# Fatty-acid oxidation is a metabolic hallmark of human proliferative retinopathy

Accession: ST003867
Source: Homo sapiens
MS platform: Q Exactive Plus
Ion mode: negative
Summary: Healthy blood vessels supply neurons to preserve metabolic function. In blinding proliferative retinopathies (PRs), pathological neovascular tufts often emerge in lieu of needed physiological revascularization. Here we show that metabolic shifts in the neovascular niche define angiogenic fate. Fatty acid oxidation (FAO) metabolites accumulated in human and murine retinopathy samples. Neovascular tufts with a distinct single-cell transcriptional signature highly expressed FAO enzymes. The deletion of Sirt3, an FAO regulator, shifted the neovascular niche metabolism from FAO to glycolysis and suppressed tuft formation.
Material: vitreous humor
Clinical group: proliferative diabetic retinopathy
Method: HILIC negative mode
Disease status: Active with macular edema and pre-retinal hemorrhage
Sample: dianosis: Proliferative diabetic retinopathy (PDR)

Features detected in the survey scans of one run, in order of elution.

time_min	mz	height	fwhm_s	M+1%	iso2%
4.14	212.936	1.2e5	3	-	-
4.14	128.892	1.0e6	5	-	-
4.14	325.019	5.3e5	6	-	-
4.14	198.954	2.5e5	8	-	-
4.14	249.045	2.4e5	6	-	-
4.14	250.037	1.7e5	4	-	-
4.14	462.271	1.3e5	1	-	-
4.14	128.566	1.2e5	3	-	-
4.14	73.029	1.2e5	3	-	-
4.14	127.001	1.2e6	2	-	-
4.14	212.928	5.7e5	5	-	-
4.14	92.931	3.3e5	2	-	-
4.14	382.722	1.5e5	4	-	-
4.14	238.996	1.3e5	2	-	-
4.15	211.931	8.0e5	5	-	-
4.15	141.008	3.7e5	8	-	-
4.15	300.928	2.2e5	2	-	-
4.15	192.959	1.9e5	6	-	-
4.15	289.909	1.6e5	3	-	-
4.15	74.025	1.5e5	6	-	-
4.15	259.041	1.4e5	2	-	-
4.15	288.909	1.3e6	3	-	-
4.15	119.035	8.9e5	6	5	-
4.15	141.011	7.5e5	3	-	-
4.15	222.950	7.5e5	5	-	-
4.15	287.911	4.2e5	6	-	-
4.15	234.921	3.9e5	8	-	-
4.15	224.948	2.9e5	4	-	-
4.15	130.957	2.6e5	5	-	-
4.15	262.060	2.0e5	4	23	-
4.15	364.889	1.7e5	1	-	-
4.15	129.893	1.4e5	3	-	-
4.16	212.064	3.1e5	5	-	-
4.16	100.497	1.8e5	4	-	-
4.16	130.996	2.9e5	2	-	-
4.16	341.031	1.3e5	3	-	-
4.17	160.842	1.0e6	16	-	-
4.17	173.057	4.1e5	2	-	-
4.17	128.999	3.1e5	4	-	-
4.17	110.976	2.7e5	4	-	-
4.17	274.052	2.6e5	4	-	-
4.17	216.099	1.9e5	3	-	-
4.17	345.089	1.5e5	4	-	-
4.17	132.921	1.2e5	3	-	-
4.17	134.895	1.6e6	2	-	-
4.17	199.805	4.2e5	3	-	-
4.17	145.014	3.1e5	3	-	-
4.17	232.890	3.0e5	3	-	-
4.17	141.007	2.7e5	1	-	-
4.17	116.072	2.3e5	7	-	-
4.17	98.967	2.0e5	3	-	-
4.17	267.110	1.9e5	3	-	-
4.17	176.056	1.9e5	2	-	-
4.17	169.834	1.6e5	2	-	-
4.17	132.900	1.2e5	2	-	-
4.17	162.839	9.5e5	13	-	-
4.17	263.054	9.1e5	8	10	-
4.17	197.808	8.5e5	4	-	-
4.17	195.811	7.1e5	4	-	-
4.17	136.892	5.4e5	2	-	-
4.17	129.019	5.1e5	2	-	-
4.17	248.040	5.1e5	4	-	-
4.17	164.836	3.7e5	4	-	-
4.17	290.848	3.5e5	3	-	-
4.17	174.931	3.2e5	4	-	-
4.17	191.020	2.8e5	3	-	-
4.17	132.868	1.9e5	5	-	-
4.17	135.895	1.8e5	2	-	-
4.17	167.837	1.6e5	2	-	-
4.17	201.802	1.5e5	2	-	-
4.18	96.970	4.8e5	2	-	-
4.18	292.845	3.9e5	3	-	-
4.18	316.890	3.6e5	3	-	-
4.18	314.893	3.4e5	3	-	-
4.18	234.887	2.8e5	3	-	-
4.18	176.928	2.2e5	3	-	-
4.18	229.030	1.4e5	2	-	-
4.18	242.176	1.4e5	2	-	-
4.18	74.962	1.2e5	5	-	-
4.18	293.176	1.2e5	1	-	-
4.18	99.006	1.2e6	3	-	-
4.18	294.843	1.7e5	3	-	-
4.18	250.835	1.6e5	2	-	-
4.18	73.029	1.2e5	2	-	-
4.19	338.938	6.1e5	3	-	-
4.19	318.887	1.3e5	4	-	-
4.19	398.893	1.2e5	2	-	-
4.19	154.947	1.1e6	1	-	-
4.19	173.958	5.9e5	2	-	-
4.19	174.955	4.4e5	1	-	-
4.19	212.083	2.6e5	6	-	-
4.19	420.941	2.6e5	2	-	-
4.19	298.924	1.4e5	3	-	-
4.19	396.896	1.2e5	3	-	-
4.20	76.970	4.3e5	2	-	-
4.20	285.047	3.5e5	2	-	-
4.20	253.021	3.5e5	1	-	-
4.20	340.935	3.5e5	3	-	-
4.20	197.032	3.0e5	2	-	-
4.20	115.040	3.0e5	4	-	-
